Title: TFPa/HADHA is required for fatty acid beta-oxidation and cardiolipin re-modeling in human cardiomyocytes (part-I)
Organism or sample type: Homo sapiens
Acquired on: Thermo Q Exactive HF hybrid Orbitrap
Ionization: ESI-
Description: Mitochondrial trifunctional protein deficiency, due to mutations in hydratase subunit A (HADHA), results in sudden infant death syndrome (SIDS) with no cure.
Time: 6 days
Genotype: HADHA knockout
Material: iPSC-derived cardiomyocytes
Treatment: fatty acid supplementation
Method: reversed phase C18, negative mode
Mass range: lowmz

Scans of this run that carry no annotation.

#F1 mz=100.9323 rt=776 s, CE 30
strong (>30%): 99.9245 100.9323
weak (<5%): 100.9665

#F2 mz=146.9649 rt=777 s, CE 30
strong (>30%): 74.1673 76.8652 127.4705 144.4213

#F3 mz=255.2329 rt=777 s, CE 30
strong (>30%): 255.2330
weak (<5%): 255.1701

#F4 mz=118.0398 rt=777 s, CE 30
strong (>30%): 91.0288 100.9247 118.0398

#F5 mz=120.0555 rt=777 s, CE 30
strong (>30%): 120.0556
medium (5-30%): 75.9375

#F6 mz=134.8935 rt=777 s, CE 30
strong (>30%): 134.8936
weak (<5%): 99.9245

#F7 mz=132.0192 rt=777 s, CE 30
strong (>30%): 77.0133 91.0290
medium (5-30%): 99.8914 106.0798

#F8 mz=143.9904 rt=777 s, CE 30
strong (>30%): 99.9241 111.0307

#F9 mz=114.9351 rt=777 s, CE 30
strong (>30%): 114.9342
medium (5-30%): 97.9301
weak (<5%): 79.8718 102.9182

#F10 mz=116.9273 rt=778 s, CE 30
strong (>30%): 116.9272
medium (5-30%): 99.9246
weak (<5%): 90.0084

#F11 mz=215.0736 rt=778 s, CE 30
strong (>30%): 215.0735
medium (5-30%): 147.0995 149.1156
weak (<5%): 93.0524 120.1238 142.9955 143.9996 182.8580

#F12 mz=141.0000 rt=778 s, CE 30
strong (>30%): 88.6483

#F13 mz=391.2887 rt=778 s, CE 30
strong (>30%): 331.2668
medium (5-30%): 106.1155 145.9316 171.9792 196.0870 214.1622 237.7930 349.9691

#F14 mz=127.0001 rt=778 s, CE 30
strong (>30%): 81.4247 119.2446

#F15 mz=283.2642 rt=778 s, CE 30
strong (>30%): 283.2643
weak (<5%): 94.9240 200.9455 201.0242 266.0197

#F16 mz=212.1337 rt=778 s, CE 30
strong (>30%): 146.0965 148.1122
medium (5-30%): 92.0493 136.0426 141.0003 156.0114

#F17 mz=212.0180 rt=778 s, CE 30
strong (>30%): 141.0004 146.0965 148.1122
medium (5-30%): 92.0493 134.0268 136.0427 156.0116

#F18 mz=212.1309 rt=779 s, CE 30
strong (>30%): 141.0005 146.0965 148.1122
medium (5-30%): 92.0493 134.0271 136.0427 156.0117

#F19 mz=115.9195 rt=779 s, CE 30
strong (>30%): 89.0132 99.9243 115.9195
medium (5-30%): 80.0083

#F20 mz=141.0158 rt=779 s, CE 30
strong (>30%): 80.4203 109.6717

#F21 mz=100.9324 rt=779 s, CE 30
strong (>30%): 99.9246 100.9324
weak (<5%): 100.9665

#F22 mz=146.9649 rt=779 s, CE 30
strong (>30%): 82.6429 93.4487 101.6761 124.6670 130.6608

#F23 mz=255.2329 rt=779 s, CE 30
strong (>30%): 255.2330
weak (<5%): 218.2658

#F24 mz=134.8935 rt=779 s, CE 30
strong (>30%): 134.8936
weak (<5%): 85.9565 99.9244

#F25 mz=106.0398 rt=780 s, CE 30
strong (>30%): 106.0399
weak (<5%): 72.1801 81.8344

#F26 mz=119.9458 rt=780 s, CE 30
strong (>30%): 95.4246 119.9464

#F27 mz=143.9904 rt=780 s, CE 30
strong (>30%): 81.8669 99.9247

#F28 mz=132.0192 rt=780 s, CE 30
strong (>30%): 77.0131 91.0291
medium (5-30%): 95.0682 132.0191

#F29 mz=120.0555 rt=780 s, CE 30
strong (>30%): 120.0555
weak (<5%): 75.6378 95.9803

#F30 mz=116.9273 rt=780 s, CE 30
strong (>30%): 116.9273
medium (5-30%): 99.9246
weak (<5%): 90.0085
